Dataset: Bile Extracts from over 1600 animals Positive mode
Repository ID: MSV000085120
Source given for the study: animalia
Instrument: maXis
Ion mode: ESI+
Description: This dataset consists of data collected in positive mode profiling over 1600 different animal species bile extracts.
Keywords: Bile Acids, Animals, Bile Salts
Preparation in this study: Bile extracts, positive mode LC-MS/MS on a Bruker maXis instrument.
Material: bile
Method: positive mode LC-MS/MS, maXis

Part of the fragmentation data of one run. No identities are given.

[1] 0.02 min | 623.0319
125.990[38];204.974[40];269.937[39];287.949[48];289.942[57];290.927[45];291.941[50];329.952[41];331.952[99];333.947[42];351.964[77];352.943[40];353.953[54];373.964[41];393.969[235];413.975[135];415.974[141];455.986[194];457.987[63];475.992[222];477.989[415];478.993[44];540.005[945];541.010[129];558.014[321];559.021[44];623.032[999]

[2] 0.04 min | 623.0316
245.937[41];247.932[40];269.934[42];287.948[53];289.943[70];290.926[48];291.938[59];309.951[44];329.960[48];331.955[121];333.946[45];351.961[85];353.957[55];373.963[49];393.968[262];395.968[41];413.975[168];415.970[149];455.985[174];457.982[68];475.992[249];477.988[419];478.992[48];540.006[988];541.008[152];558.018[353];559.024[43];623.032[999]

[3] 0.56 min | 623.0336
287.952[51];289.943[66];291.940[56];329.959[40];331.956[164];333.955[51];351.961[85];353.951[59];373.955[41];393.970[238];413.980[137];415.972[157];455.986[186];457.984[72];475.994[280];477.988[443];478.973[59];540.003[982];541.007[132];558.020[318];623.034[999]

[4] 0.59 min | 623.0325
125.989[56];245.937[41];269.937[42];287.947[52];289.939[59];290.928[58];291.936[51];329.958[52];331.950[126];333.946[48];349.965[47];351.961[77];352.946[42];353.955[63];354.943[49];373.960[45];393.970[242];395.955[40];413.979[188];415.972[155];455.988[220];457.984[87];475.995[224];477.915[47];477.990[448];478.985[83];540.005[999];541.004[119];558.013[358];623.031[977]

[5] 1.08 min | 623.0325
125.990[44];245.937[48];269.937[45];287.949[53];289.945[79];291.937[51];329.955[42];331.949[118];351.956[97];352.944[51];353.957[50];354.943[47];373.965[62];393.969[219];413.976[167];415.973[157];455.985[260];457.985[74];475.994[244];477.991[428];478.987[53];540.005[999];541.010[131];558.018[367];559.019[41];623.033[922]

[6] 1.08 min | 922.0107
116.109[25];209.075[27];265.090[33];428.948[25];453.957[25];644.023[25];922.021[999]

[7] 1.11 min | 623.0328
269.934[43];289.941[82];290.927[50];291.938[54];309.953[42];331.952[121];333.951[46];351.956[83];353.954[50];373.961[54];393.972[220];413.979[162];415.968[149];455.988[207];457.984[66];475.994[236];477.990[409];478.989[45];540.006[999];541.010[144];558.019[345];623.033[871]

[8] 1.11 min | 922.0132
678.983[21];789.996[32];922.009[999]

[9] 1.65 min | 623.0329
125.990[45];248.977[41];287.950[42];289.940[71];291.936[53];311.945[42];329.955[45];331.954[149];351.957[89];353.954[44];373.963[58];393.969[237];395.965[43];413.976[171];415.975[152];455.988[212];457.983[80];475.993[249];477.991[399];478.983[46];540.006[999];541.012[126];558.019[375];559.022[44];623.032[936]

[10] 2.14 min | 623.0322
125.990[44];269.937[42];287.947[43];289.940[57];290.928[46];291.940[51];331.951[122];351.957[75];352.944[47];353.952[59];393.968[242];395.968[57];411.982[42];413.977[161];415.970[130];455.987[165];457.981[62];475.995[255];477.991[431];478.992[55];540.007[999];541.006[118];558.014[321];559.020[51];623.031[839]

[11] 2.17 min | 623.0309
125.990[53];269.939[48];287.946[68];289.943[91];290.925[54];291.941[48];329.959[49];331.953[120];333.949[43];351.959[83];352.946[48];353.951[61];373.962[46];393.971[242];395.966[51];413.976[168];415.972[145];455.987[225];457.983[73];475.990[206];477.991[415];478.990[59];540.007[999];541.009[125];558.018[370];623.032[892]

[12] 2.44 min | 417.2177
249.148[81];267.134[109];267.177[184];285.131[51];285.178[999];286.184[108]

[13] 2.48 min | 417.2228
115.039[55];172.102[64];219.154[63];233.083[58];249.153[152];258.949[53];261.127[51];267.166[175];268.181[70];269.139[63];285.141[128];285.178[999];286.182[133];290.067[55];415.170[53];415.249[66];417.227[166]

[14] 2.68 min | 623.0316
269.936[50];287.948[51];289.943[80];290.924[45];329.955[52];331.953[119];333.947[46];351.957[98];353.947[40];354.945[42];373.961[56];391.972[44];393.970[278];395.967[49];413.976[166];415.973[170];455.987[224];457.981[54];475.992[252];477.989[397];478.983[58];540.006[998];541.007[113];558.015[354];559.019[41];623.030[999]

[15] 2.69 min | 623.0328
125.991[57];269.937[53];287.946[42];289.942[77];291.940[42];329.960[61];331.951[119];351.958[82];353.954[47];393.970[209];395.965[56];413.980[181];415.970[135];416.965[47];455.987[194];457.981[74];475.996[270];477.990[364];478.991[63];540.006[999];541.006[130];558.017[306];559.023[42];623.033[827]

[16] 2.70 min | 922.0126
226.025[41];234.071[34];301.026[73];301.072[658];302.077[114];303.070[74];309.092[37];319.099[37];490.818[34];677.988[31];789.977[51];790.988[33];812.864[32];922.013[999]

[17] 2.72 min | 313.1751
95.055[70];110.084[103];123.097[61];131.073[59];136.060[73];169.082[60];177.137[141];191.111[67];191.141[66];193.175[60];205.121[58];207.158[73];208.136[74];219.135[86];220.163[63];221.169[161];222.168[60];225.157[68];235.140[354];237.115[68];237.163[98];238.170[120];247.144[160];249.161[999];250.160[119];251.140[79];251.174[137];253.140[65];255.133[58];265.156[346];267.170[763];268.162[154];281.145[61];295.161[91];297.179[310];313.172[577]

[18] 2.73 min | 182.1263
124.027[93];124.050[524];126.057[165];136.094[53];138.055[49];139.070[999];140.078[207];154.097[44];154.130[43];154.990[43];182.126[232]

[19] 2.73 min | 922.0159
155.041[25];175.042[27];266.145[27];277.060[27];301.072[284];302.058[39];341.142[26];488.247[27];622.050[28];694.545[26];712.358[26];789.919[43];789.996[45];805.059[25];922.012[999]

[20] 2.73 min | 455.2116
116.067[52];184.059[999];185.062[132];241.079[633];242.080[53]

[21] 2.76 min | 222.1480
106.062[45];108.046[45];110.060[52];120.080[118];133.091[77];134.091[117];135.099[55];138.023[42];150.075[58];163.077[45];176.140[422];177.140[94];186.124[60];187.079[56];191.092[51];204.138[999];205.139[115];220.164[43];222.148[128]

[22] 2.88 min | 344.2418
122.096[217];140.107[702];141.105[87];158.112[135];191.152[109];201.141[83];203.156[81];210.149[249];218.156[416];219.150[204];231.145[201];233.035[99];235.142[96];236.164[563];237.162[143];247.145[111];249.157[234];251.048[95];251.177[138];254.175[999];255.175[113];257.122[113];263.175[179];265.153[160];267.170[147];272.180[122];275.135[130];279.168[133];281.189[163];283.139[74];289.160[115];293.149[133];297.182[185];325.169[212];326.234[90];327.079[250]

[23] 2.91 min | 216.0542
122.024[64];123.038[123];137.009[51];137.059[999];138.065[122];146.095[52];154.128[40];177.997[55];178.998[70];181.015[40];199.106[45];199.988[40];210.009[54]

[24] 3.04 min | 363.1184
98.974[54];122.034[47];137.058[999];138.061[62];145.062[42];151.075[66];158.997[118];163.075[129];171.079[42];175.074[42];177.006[176];189.090[49];203.104[89];283.089[65];307.080[108];363.115[48]

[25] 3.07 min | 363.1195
98.974[64];116.984[50];133.063[69];134.998[57];137.025[50];137.058[999];138.057[82];151.073[59];158.995[69];163.072[113];171.077[40];177.003[140];189.087[70];195.017[50];203.106[98];287.045[43];307.088[67];363.118[54]

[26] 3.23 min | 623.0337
269.936[49];289.942[69];291.935[41];311.948[57];331.953[137];333.953[61];351.958[96];352.947[42];353.951[53];373.966[45];393.970[205];411.981[49];413.973[137];415.975[123];455.985[223];457.979[45];475.995[259];477.989[431];478.986[64];539.879[42];540.007[999];541.010[104];558.017[319];623.032[886]

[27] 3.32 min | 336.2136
137.066[50];146.081[61];152.060[95];158.095[48];174.077[46];175.104[73];192.131[46];214.129[45];220.124[61];228.124[52];245.170[41];246.149[41];257.027[42];258.181[239];268.169[59];274.136[50];274.159[41];276.140[54];276.161[71];284.204[48];286.178[356];287.186[161];288.191[52];292.175[46];300.186[88];304.147[42];304.186[303];305.193[96];316.195[46];318.137[68];318.179[122];318.208[303];319.210[149];320.186[327];321.172[44];336.215[999]

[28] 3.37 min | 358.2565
109.062[84];120.078[57];122.095[52];125.095[66];144.062[48];149.065[47];154.114[80];155.114[55];170.081[45];172.130[57];173.119[61];190.159[115];193.116[52];196.110[61];204.055[74];208.127[48];218.154[718];219.156[71];224.161[104];226.187[46];236.164[124];242.182[62];248.070[46];248.128[48];249.154[55];250.137[69];250.177[859];251.181[175];268.186[999];269.189[150];286.205[182];288.198[57];322.240[49];328.158[46];340.247[124];358.259[125]

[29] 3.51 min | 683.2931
109.024[55];114.067[77];117.023[47];117.054[232];127.004[49];127.037[152];133.058[59];137.061[241];141.053[999];142.058[100];146.066[44];159.063[259];163.070[57];164.079[45];172.086[57];175.080[55];177.068[107];187.041[49];203.101[49];205.065[90];214.189[42];227.057[44];243.119[50];256.098[59];260.152[44];263.057[67];263.103[83];285.091[48];320.184[42];339.151[56];382.081[60];490.105[47];494.252[49];501.144[65];578.283[45];622.033[313]

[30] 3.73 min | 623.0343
125.989[45];269.939[55];287.945[46];289.941[105];329.951[47];331.953[162];333.946[47];351.958[109];353.952[59];373.964[62];391.974[44];393.967[247];395.964[46];413.979[224];415.974[162];455.990[189];457.988[69];475.991[229];477.987[379];478.988[58];540.005[999];541.008[113];558.018[347];623.031[818]

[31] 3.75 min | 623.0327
267.944[48];269.935[46];289.941[65];290.924[52];291.940[46];329.957[48];331.955[111];351.962[81];373.967[72];393.970[223];395.965[55];411.980[44];413.976[172];415.974[165];455.988[203];457.982[71];475.995[217];477.992[440];478.996[63];539.858[42];540.007[999];541.008[88];558.019[297];559.023[44];623.033[871]

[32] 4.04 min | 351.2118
117.037[131];120.078[120];145.027[760];147.083[94];148.072[253];149.062[105];165.103[110];177.054[999];178.063[196];192.068[105];204.060[108];224.091[404];235.999[115];251.021[160];254.010[479];268.014[110];273.154[127];277.028[97];283.046[162];286.036[787];286.174[218];287.182[115];289.179[130];292.215[137];303.167[96];318.203[221];319.207[262];320.189[140];321.205[110];322.185[103];331.228[114];333.217[200];333.251[213];334.228[139];349.199[103];351.216[638]

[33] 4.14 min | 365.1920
95.080[80];109.100[79];124.099[113];133.079[81];143.084[59];146.064[68];147.113[73];149.098[169];151.097[57];176.110[77];189.147[58];221.117[69];236.165[73];243.123[72];251.163[106];274.163[75];276.177[67];283.180[65];302.195[77];304.158[58];304.203[66];317.166[77];321.253[65];329.232[63];331.195[142];332.163[58];332.220[166];333.211[60];334.193[133];346.200[64];346.228[116];347.252[139];348.234[73];349.254[73];363.270[64];365.192[999]

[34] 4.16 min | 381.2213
111.060[62];123.084[62];131.084[52];147.076[99];147.115[65];149.065[56];151.128[60];152.119[51];153.101[63];155.111[53];162.130[100];170.128[58];177.065[58];178.164[58];179.157[51];193.061[49];219.140[48];222.228[58];232.210[49];245.057[57];249.193[56];251.108[63];251.168[75];261.166[54];289.178[50];331.234[85];345.230[74];346.220[59];349.197[63];350.245[65];351.252[60];362.194[75];363.256[126];365.286[68];379.216[163];381.222[999]

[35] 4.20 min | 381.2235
109.103[34];119.087[56];147.112[39];151.108[39];159.111[43];161.081[38];168.138[39];174.082[40];175.107[34];176.151[56];190.085[39];199.084[34];205.133[36];207.121[35];225.103[68];237.136[34];241.141[35];248.146[39];257.202[38];259.064[37];266.164[36];279.184[34];283.198[41];286.166[43];293.226[41];316.192[35];317.178[59];348.218[101];349.264[53];362.272[41];363.265[48];364.242[40];365.230[41];379.222[64];379.259[82];381.224[999]

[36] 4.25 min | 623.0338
245.937[42];289.944[56];291.944[47];331.951[94];351.960[96];352.942[41];353.953[47];393.969[217];395.968[54];413.975[136];415.972[142];455.990[191];457.983[58];475.996[239];477.986[394];478.973[45];540.007[999];541.014[170];558.018[300];623.031[919]

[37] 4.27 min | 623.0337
204.974[42];287.948[48];289.939[54];290.930[65];311.945[49];331.956[120];333.951[51];351.960[96];352.947[42];373.958[42];391.973[40];393.970[188];413.975[153];415.972[133];455.989[208];457.978[73];475.994[223];477.988[363];478.993[43];540.007[999];541.013[88];558.018[329];559.012[47];623.034[780]

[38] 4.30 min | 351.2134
99.076[80];105.069[104];136.088[70];147.073[69];148.040[69];162.125[77];168.018[72];168.136[91];177.108[84];189.111[73];192.096[69];193.133[81];204.143[81];211.113[75];226.172[84];231.053[69];259.069[94];261.113[73];274.179[108];279.083[86];289.144[70];291.189[81];302.208[106];303.206[104];304.194[138];307.165[80];316.236[80];317.212[125];318.212[88];320.223[81];331.208[113];332.192[72];335.223[72];335.274[158];349.196[252];351.210[999]

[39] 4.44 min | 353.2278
107.083[52];111.080[53];119.085[47];125.089[56];128.140[76];133.056[69];135.073[60];138.051[58];149.117[58];153.092[55];154.161[56];159.124[47];169.120[58];177.136[61];201.127[65];205.129[114];244.140[50];244.999[48];247.086[161];252.101[53];259.133[53];263.183[48];265.180[48];266.163[57];274.169[46];283.096[84];286.176[49];287.152[50];301.193[51];302.182[62];319.223[89];320.219[50];321.232[48];337.271[60];351.212[197];353.224[999]

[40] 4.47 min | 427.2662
110.069[23];114.067[22];121.104[28];123.064[24];135.106[23];140.106[20];150.090[21];158.103[22];161.129[25];196.143[25];217.129[23];219.128[23];227.144[25];239.115[28];241.144[20];247.085[20];263.159[25];271.137[24];286.210[29];351.159[24];356.275[27];366.161[21];369.154[24];369.199[20];393.272[36];394.262[24];407.289[32];407.330[34];408.241[26];408.287[105];409.300[26];410.256[20];425.258[20];425.313[35];425.350[23];427.267[999]
